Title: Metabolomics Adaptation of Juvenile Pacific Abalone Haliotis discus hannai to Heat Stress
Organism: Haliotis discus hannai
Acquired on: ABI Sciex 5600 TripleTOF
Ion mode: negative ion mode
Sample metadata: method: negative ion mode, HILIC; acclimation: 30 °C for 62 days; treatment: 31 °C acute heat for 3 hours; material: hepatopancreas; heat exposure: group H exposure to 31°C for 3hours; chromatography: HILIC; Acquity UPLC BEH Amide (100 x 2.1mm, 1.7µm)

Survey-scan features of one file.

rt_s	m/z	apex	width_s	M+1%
167	634.278	9.6e3	3	-
167	284.104	9.3e3	4	-
167	1077.728	7.1e3	3	47
167	636.276	7.0e3	3	-
167	739.286	6.3e3	7	54
167	261.150	5.6e3	18	-
167	356.107	5.4e3	12	-
167	194.058	5.0e3	5	-
167	1001.722	4.5e3	3	-
167	419.226	4.5e3	13	23
167	650.248	4.0e3	3	-
167	311.183	3.8e3	13	-
167	294.154	3.6e3	13	-
167	1003.725	3.6e3	3	-
167	646.370	3.4e3	4	-
167	705.323	3.3e3	6	51
167	703.302	3.2e3	8	-
167	300.054	3.1e3	15	-
167	704.309	2.9e3	8	-
167	721.536	2.9e3	3	65
167	721.321	2.6e3	7	33
167	657.569	2.5e3	3	-
167	520.366	2.5e3	4	-
167	587.225	2.5e3	5	-
167	686.223	2.3e3	3	-
167	595.323	1.9e3	5	-
167	783.502	1.6e3	5	-
167	218.093	1.5e3	4	-
167	795.273	1.4e3	13	-
167	814.281	1.4e3	3	-
167	745.296	1.4e3	4	-
167	374.084	1.4e3	10	-
167	775.296	1.4e3	7	-
167	762.310	1.3e3	6	-
168	610.395	1.2e4	3	24
168	757.285	8.7e3	7	56
168	367.232	7.4e3	10	37
168	1075.707	6.9e3	3	-
168	369.245	6.8e3	19	-
168	759.299	5.8e3	6	-
168	618.309	5.0e3	6	-
168	389.229	4.8e3	5	-
168	1074.702	4.7e3	3	-
168	266.916	4.1e3	21	-
168	421.241	3.5e3	4	-
168	811.272	3.0e3	5	-
168	474.276	2.7e3	3	-
168	268.914	2.5e3	19	-
168	640.298	2.4e3	4	-
168	719.297	2.3e3	4	-
168	782.500	2.0e3	3	-
168	493.324	1.7e3	11	-
168	387.084	1.6e3	14	-
168	659.366	1.6e3	3	-
168	764.331	1.4e3	10	-
168	308.175	1.4e3	6	-
169	480.332	1.4e4	4	-
169	629.537	1.4e4	4	43
169	1095.667	6.4e3	3	-
169	750.409	3.1e3	3	50
169	430.170	2.2e3	5	-
169	643.551	2.2e3	5	-
169	384.120	1.9e3	5	-
169	483.301	1.7e3	3	-
169	452.209	1.5e3	3	-
169	662.457	1.4e3	3	-
169	316.181	7.1e3	3	-
169	198.963	4.7e3	13	-
169	351.236	3.1e3	7	-
170	1071.674	4.5e3	5	-
171	534.383	7.8e3	2	32
171	476.336	4.9e3	3	-
171	325.133	1.4e4	7	20
171	628.393	1.3e4	3	31
171	115.020	1.3e4	5	-
171	607.352	1.2e4	4	-
171	486.323	1.0e4	3	-
171	1023.592	8.6e3	3	-
171	524.302	4.6e3	2	-
171	456.231	3.3e3	3	-
171	1093.665	3.1e3	3	-
171	260.127	2.6e3	5	-
171	341.213	1.9e3	7	-
171	654.298	1.9e3	3	-
171	679.293	1.4e3	9	-
172	1043.667	1.5e4	2	57
172	303.248	9.6e3	3	-
172	540.357	5.9e3	3	-
172	198.123	2.9e3	5	-
172	702.347	2.8e3	3	-
172	863.483	2.0e3	3	-
173	570.363	1.4e4	2	-
173	355.145	1.3e4	4	-
173	213.028	1.2e4	5	-
173	572.361	8.4e3	3	-
173	1042.652	8.3e3	3	-
173	155.065	6.4e3	3	-
173	357.142	5.8e3	3	-
173	514.297	4.1e3	4	-
173	512.306	3.5e3	3	-
